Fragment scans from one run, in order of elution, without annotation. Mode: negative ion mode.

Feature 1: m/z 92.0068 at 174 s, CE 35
strong (over 50%): m/z 51.5689, 51.9857, 54.8665, 68.3924, 70.9541, 78.9267

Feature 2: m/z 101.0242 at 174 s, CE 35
strong (over 50%): m/z 54.7663, 57.0343, 61.3992, 62.5426, 62.6071, 64.1402, 70.4877, 74.7558, 82.0147, 90.2056

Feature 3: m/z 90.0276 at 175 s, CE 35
strong (over 50%): m/z 90.0275
medium (15 to 50%): m/z 54.0181, 61.0358, 77.9434

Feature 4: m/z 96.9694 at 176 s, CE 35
strong (over 50%): m/z 78.9587, 79.9570

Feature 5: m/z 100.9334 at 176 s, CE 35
strong (over 50%): m/z 57.0344, 66.0928, 73.9378

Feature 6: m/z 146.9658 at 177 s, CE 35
strong (over 50%): m/z 61.9881
weak (up to 15%): m/z 65.0696, 102.9321

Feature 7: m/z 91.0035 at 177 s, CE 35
strong (over 50%): m/z 65.2918, 72.9930
medium (15 to 50%): m/z 58.8302, 59.1985, 63.5789, 64.5062, 75.4269, 79.7793, 83.5687

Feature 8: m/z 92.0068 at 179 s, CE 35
strong (over 50%): m/z 55.2866, 58.3109, 58.9807, 75.2283, 89.8077

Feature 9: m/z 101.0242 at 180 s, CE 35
strong (over 50%): m/z 52.0392, 57.0343, 101.0242

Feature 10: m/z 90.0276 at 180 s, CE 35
strong (over 50%): m/z 90.0275
medium (15 to 50%): m/z 54.2395, 54.2893, 61.6466, 63.8525, 73.8642, 81.4457, 87.4991

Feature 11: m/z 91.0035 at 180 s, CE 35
strong (over 50%): m/z 62.6683, 64.5042, 66.3235, 69.7089, 72.9928, 80.6731

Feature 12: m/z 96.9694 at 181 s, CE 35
strong (over 50%): m/z 78.9587, 79.9570

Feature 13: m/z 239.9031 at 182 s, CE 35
strong (over 50%): m/z 173.5385
medium (15 to 50%): m/z 67.9551, 70.4695, 95.3873, 102.0975, 121.3452, 124.2361, 132.8414, 192.3761, 233.5635

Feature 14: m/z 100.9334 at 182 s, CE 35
strong (over 50%): m/z 54.7378, 59.0318, 77.1996, 100.9335

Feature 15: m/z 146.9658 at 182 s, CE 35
strong (over 50%): m/z 61.9881
weak (up to 15%): m/z 52.9627, 71.0135, 76.8746, 101.0241, 102.9316

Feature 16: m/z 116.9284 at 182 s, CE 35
strong (over 50%): m/z 99.9255, 116.9282
weak (up to 15%): m/z 73.0292

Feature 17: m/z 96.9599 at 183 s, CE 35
strong (over 50%): m/z 96.9598
medium (15 to 50%): m/z 78.9587, 79.9570

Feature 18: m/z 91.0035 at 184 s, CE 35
strong (over 50%): m/z 72.9929
medium (15 to 50%): m/z 55.2932, 55.9547, 67.4675, 67.7765, 85.4915, 86.1645, 86.3653

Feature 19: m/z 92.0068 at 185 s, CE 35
strong (over 50%): m/z 55.8878, 61.9340, 63.1716, 66.3025

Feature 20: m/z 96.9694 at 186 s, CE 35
strong (over 50%): m/z 78.9587, 79.9570

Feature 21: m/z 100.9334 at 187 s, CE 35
strong (over 50%): m/z 50.4377, 54.3238, 55.8703, 56.5968, 57.0343, 60.3967, 61.7779, 70.6144, 88.4377

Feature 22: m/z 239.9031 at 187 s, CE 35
strong (over 50%): m/z 173.5331, 173.5422
medium (15 to 50%): m/z 54.9488, 74.0800, 75.3823, 78.4006, 88.3076, 113.6492, 147.7440, 191.3465

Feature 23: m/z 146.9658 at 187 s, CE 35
strong (over 50%): m/z 61.9881
weak (up to 15%): m/z 101.0052, 102.9318

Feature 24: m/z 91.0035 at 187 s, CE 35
strong (over 50%): m/z 72.9929
medium (15 to 50%): m/z 68.1784, 72.8609, 87.4408

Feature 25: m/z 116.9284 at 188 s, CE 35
strong (over 50%): m/z 99.9255, 116.9282
weak (up to 15%): m/z 73.0292

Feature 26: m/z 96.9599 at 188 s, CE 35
strong (over 50%): m/z 96.9598
medium (15 to 50%): m/z 78.9587, 79.9571

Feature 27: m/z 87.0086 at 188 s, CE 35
strong (over 50%): m/z 87.0085
medium (15 to 50%): m/z 52.4236, 64.6549, 79.9332

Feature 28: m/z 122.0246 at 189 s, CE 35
strong (over 50%): m/z 75.0085, 92.0265, 94.0295, 122.0245
medium (15 to 50%): m/z 66.0348, 76.0118

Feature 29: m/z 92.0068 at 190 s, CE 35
strong (over 50%): m/z 89.1983, 90.2390

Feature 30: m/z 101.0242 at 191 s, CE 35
strong (over 50%): m/z 57.0343, 69.0779, 101.0242
medium (15 to 50%): m/z 55.7467, 56.4322, 72.8019, 73.7121, 80.1380, 83.2944, 91.4859

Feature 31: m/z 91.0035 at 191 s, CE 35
strong (over 50%): m/z 52.8604, 57.8059, 58.5118, 64.7090, 65.2784, 66.0043, 72.9930, 76.2900

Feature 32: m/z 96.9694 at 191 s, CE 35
strong (over 50%): m/z 78.9587, 79.9571

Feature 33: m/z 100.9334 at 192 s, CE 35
strong (over 50%): m/z 50.4404, 57.0344, 69.2433, 74.4193, 74.5522, 92.8185, 98.6475

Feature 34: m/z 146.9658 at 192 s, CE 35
strong (over 50%): m/z 61.9881
weak (up to 15%): m/z 50.9254, 59.0136, 71.0137, 101.0241, 101.0599, 102.9317

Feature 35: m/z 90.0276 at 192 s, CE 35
strong (over 50%): m/z 90.0275
medium (15 to 50%): m/z 50.5462, 71.0136, 83.3753

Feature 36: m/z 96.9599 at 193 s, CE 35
strong (over 50%): m/z 96.9598
medium (15 to 50%): m/z 78.9587, 79.9571

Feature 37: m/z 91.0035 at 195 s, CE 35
strong (over 50%): m/z 51.3258, 72.9927, 80.5912

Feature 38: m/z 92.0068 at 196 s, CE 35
strong (over 50%): m/z 52.1388, 56.5421, 61.1085, 61.8255, 72.5707, 75.7979, 77.3740, 85.3857

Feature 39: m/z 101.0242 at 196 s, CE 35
strong (over 50%): m/z 56.3638, 56.4770, 80.4628, 81.4086, 101.0241

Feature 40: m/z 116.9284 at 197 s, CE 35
strong (over 50%): m/z 99.9255, 116.9282
weak (up to 15%): m/z 73.0292

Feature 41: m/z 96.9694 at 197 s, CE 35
strong (over 50%): m/z 78.9587, 79.9570

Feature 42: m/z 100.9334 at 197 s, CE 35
strong (over 50%): m/z 57.0344, 60.0247, 60.9618, 76.8802

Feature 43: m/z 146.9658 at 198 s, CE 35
strong (over 50%): m/z 61.9881
weak (up to 15%): m/z 102.9317

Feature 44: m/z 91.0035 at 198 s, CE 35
strong (over 50%): m/z 57.8506, 57.9386, 69.6259, 72.9929, 79.6758

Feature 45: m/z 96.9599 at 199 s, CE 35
strong (over 50%): m/z 96.9598
medium (15 to 50%): m/z 78.9587, 79.9571

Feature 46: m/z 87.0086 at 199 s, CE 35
strong (over 50%): m/z 87.0086
medium (15 to 50%): m/z 54.0724, 57.4824, 59.4066, 59.5516, 63.5357, 69.2655, 70.7305, 81.9518

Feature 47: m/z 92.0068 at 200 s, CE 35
strong (over 50%): m/z 56.3845, 57.8225, 60.1362, 65.0777, 68.7897, 80.4073, 81.5935, 88.0229

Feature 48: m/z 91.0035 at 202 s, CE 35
strong (over 50%): m/z 72.9929
medium (15 to 50%): m/z 75.2462, 87.9735

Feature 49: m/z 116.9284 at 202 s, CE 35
strong (over 50%): m/z 99.9255, 116.9282
weak (up to 15%): m/z 71.0500, 73.0292

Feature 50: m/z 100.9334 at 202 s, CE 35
strong (over 50%): m/z 50.0051, 50.9708, 57.0344

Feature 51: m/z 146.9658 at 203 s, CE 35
strong (over 50%): m/z 61.9881
weak (up to 15%): m/z 71.0501, 101.0051, 102.9317

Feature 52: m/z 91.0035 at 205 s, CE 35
strong (over 50%): m/z 63.0484, 64.1898, 68.8648, 69.3197, 72.9930, 76.5324, 82.5266, 89.2341

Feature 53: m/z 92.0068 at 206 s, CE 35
strong (over 50%): m/z 53.2785, 53.5903, 54.7941, 56.8941, 59.3437, 66.7535

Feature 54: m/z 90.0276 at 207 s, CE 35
strong (over 50%): m/z 90.0275
medium (15 to 50%): m/z 60.9424, 61.6213, 76.7786, 77.5636, 83.2005

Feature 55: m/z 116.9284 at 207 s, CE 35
strong (over 50%): m/z 99.9255, 116.9282
weak (up to 15%): m/z 71.0500, 73.0292

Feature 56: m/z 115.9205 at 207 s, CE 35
strong (over 50%): m/z 99.9255, 115.9204
weak (up to 15%): m/z 64.0082, 74.0245, 85.1059, 89.1182, 97.9308, 104.9191

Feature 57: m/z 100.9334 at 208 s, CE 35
strong (over 50%): m/z 51.6259, 51.6863, 52.4980, 54.1505, 55.7128, 58.6415, 59.2278, 73.0047, 94.7818

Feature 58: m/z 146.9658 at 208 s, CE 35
strong (over 50%): m/z 61.9880
weak (up to 15%): m/z 101.0241, 102.9317

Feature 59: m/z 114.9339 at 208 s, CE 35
strong (over 50%): m/z 97.9311, 114.9337
medium (15 to 50%): m/z 59.0136
weak (up to 15%): m/z 89.9637

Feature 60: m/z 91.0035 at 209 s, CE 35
strong (over 50%): m/z 51.0669, 51.5453, 52.8517

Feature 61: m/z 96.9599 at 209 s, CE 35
strong (over 50%): m/z 96.9598
medium (15 to 50%): m/z 78.9587, 79.9570

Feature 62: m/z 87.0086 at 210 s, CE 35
strong (over 50%): m/z 87.0086
medium (15 to 50%): m/z 54.5268, 54.9276, 61.5660, 72.0116, 73.8126

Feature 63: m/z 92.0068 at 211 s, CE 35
strong (over 50%): m/z 56.6906, 60.7886, 61.4199, 85.6881

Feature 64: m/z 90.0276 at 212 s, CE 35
strong (over 50%): m/z 71.0135, 90.0274
medium (15 to 50%): m/z 50.1266, 53.4938, 60.2626, 70.5068, 70.6960

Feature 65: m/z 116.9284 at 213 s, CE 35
strong (over 50%): m/z 99.9255, 116.9282
weak (up to 15%): m/z 73.0292

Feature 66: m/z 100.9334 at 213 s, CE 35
strong (over 50%): m/z 57.0343, 79.9459, 100.9333

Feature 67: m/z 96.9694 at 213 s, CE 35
strong (over 50%): m/z 78.9587, 79.9570

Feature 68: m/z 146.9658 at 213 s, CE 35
strong (over 50%): m/z 61.9881
weak (up to 15%): m/z 100.9330, 102.9317

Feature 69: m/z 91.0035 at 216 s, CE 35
strong (over 50%): m/z 56.1037, 67.5810, 73.1933, 74.8250, 82.1073

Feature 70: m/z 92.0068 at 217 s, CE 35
strong (over 50%): m/z 50.1013, 51.2725, 53.9370

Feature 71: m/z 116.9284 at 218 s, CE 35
strong (over 50%): m/z 99.9255, 116.9282
weak (up to 15%): m/z 73.0292

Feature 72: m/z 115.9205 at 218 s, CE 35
strong (over 50%): m/z 99.9254, 115.9204
medium (15 to 50%): m/z 74.0245, 97.9311
weak (up to 15%): m/z 59.0263, 61.0124, 74.9302

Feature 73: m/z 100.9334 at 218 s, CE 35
strong (over 50%): m/z 51.7617, 52.8074, 54.0661, 56.8572, 58.9816, 62.4482, 66.8303, 80.4760, 84.4512, 100.9333

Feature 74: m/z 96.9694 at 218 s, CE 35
strong (over 50%): m/z 78.9587, 79.9571

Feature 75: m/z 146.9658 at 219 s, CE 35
strong (over 50%): m/z 61.9881
weak (up to 15%): m/z 102.9318

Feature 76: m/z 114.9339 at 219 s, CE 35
strong (over 50%): m/z 97.9311, 114.9338
medium (15 to 50%): m/z 59.0135
weak (up to 15%): m/z 67.2388, 69.7526, 74.1667, 99.6069, 106.4948

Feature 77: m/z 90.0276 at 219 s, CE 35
strong (over 50%): m/z 90.0276
medium (15 to 50%): m/z 71.0136, 76.8825

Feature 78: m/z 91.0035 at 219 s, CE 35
strong (over 50%): m/z 51.2188, 51.2479, 53.5895, 54.8045, 55.5472, 59.3241, 68.0477, 72.9930, 73.1368

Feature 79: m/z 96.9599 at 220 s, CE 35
strong (over 50%): m/z 96.9598
medium (15 to 50%): m/z 78.9587, 79.9571

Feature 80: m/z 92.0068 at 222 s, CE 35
strong (over 50%): m/z 50.0643, 58.7825, 75.3206, 77.3521, 80.3623, 82.2496, 84.6539

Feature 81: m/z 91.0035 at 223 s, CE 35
strong (over 50%): m/z 51.4615, 67.5065, 69.7513, 72.9929, 75.0338, 81.4211, 84.7180

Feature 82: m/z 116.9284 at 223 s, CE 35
strong (over 50%): m/z 99.9255, 116.9282
weak (up to 15%): m/z 73.0292

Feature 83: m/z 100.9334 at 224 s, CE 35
strong (over 50%): m/z 51.5321, 57.0343, 83.7851, 84.5664, 88.5831, 100.9333

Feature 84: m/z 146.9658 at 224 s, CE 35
strong (over 50%): m/z 61.9881
weak (up to 15%): m/z 101.0242, 102.9318

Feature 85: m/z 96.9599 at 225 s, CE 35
strong (over 50%): m/z 96.9598
medium (15 to 50%): m/z 78.9587, 79.9571

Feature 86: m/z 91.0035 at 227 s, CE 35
strong (over 50%): m/z 58.3542, 62.2513, 80.9308

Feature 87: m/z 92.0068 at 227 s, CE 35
strong (over 50%): m/z 51.7731, 52.3319, 60.6968, 71.4424, 72.6717, 73.4423, 73.7897

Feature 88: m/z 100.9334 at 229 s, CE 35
strong (over 50%): m/z 53.9369, 56.9141, 82.0132, 86.0407, 100.9334

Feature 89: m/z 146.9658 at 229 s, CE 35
strong (over 50%): m/z 61.9881
weak (up to 15%): m/z 71.0499, 102.9317

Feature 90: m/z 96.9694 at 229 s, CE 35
strong (over 50%): m/z 78.9587, 79.9570

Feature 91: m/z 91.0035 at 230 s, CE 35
strong (over 50%): m/z 57.0081, 59.8873, 76.9977, 83.1101

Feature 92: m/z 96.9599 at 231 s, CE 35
strong (over 50%): m/z 96.9598
medium (15 to 50%): m/z 78.9587, 79.9570

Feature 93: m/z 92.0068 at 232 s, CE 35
strong (over 50%): m/z 55.2319, 55.7956, 55.8803, 58.6000, 67.3808, 68.1476, 77.1709

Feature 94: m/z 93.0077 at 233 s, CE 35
strong (over 50%): m/z 77.5562, 81.3657

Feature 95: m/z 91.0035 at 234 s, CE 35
strong (over 50%): m/z 50.0999, 56.8752, 65.4331, 77.2784

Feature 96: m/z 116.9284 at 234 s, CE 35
strong (over 50%): m/z 99.9255, 116.9282
weak (up to 15%): m/z 73.0292

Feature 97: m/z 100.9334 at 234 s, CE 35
strong (over 50%): m/z 51.8569, 57.0343, 81.9533, 96.8480

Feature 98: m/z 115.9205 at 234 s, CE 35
strong (over 50%): m/z 99.9255, 115.9203
weak (up to 15%): m/z 74.0244, 97.9309

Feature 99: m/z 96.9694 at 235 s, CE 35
strong (over 50%): m/z 78.9587, 79.9570
weak (up to 15%): m/z 70.0062

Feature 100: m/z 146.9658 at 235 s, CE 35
strong (over 50%): m/z 61.9880
weak (up to 15%): m/z 71.0499, 101.0239, 102.9317

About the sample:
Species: Homo sapiens
Instrument: Thermo Fusion Tribrid Orbitrap
Sample: clinical group: ulcerative colitis; material: colon biopsy; treatment: before FMT-AID; sample source: Biopsy; factor: Pre-FMT; chromatography: Reversed phase; ACQUITY UPLC CSH C18 (100 x 1 mm, 1.7 um)
Study: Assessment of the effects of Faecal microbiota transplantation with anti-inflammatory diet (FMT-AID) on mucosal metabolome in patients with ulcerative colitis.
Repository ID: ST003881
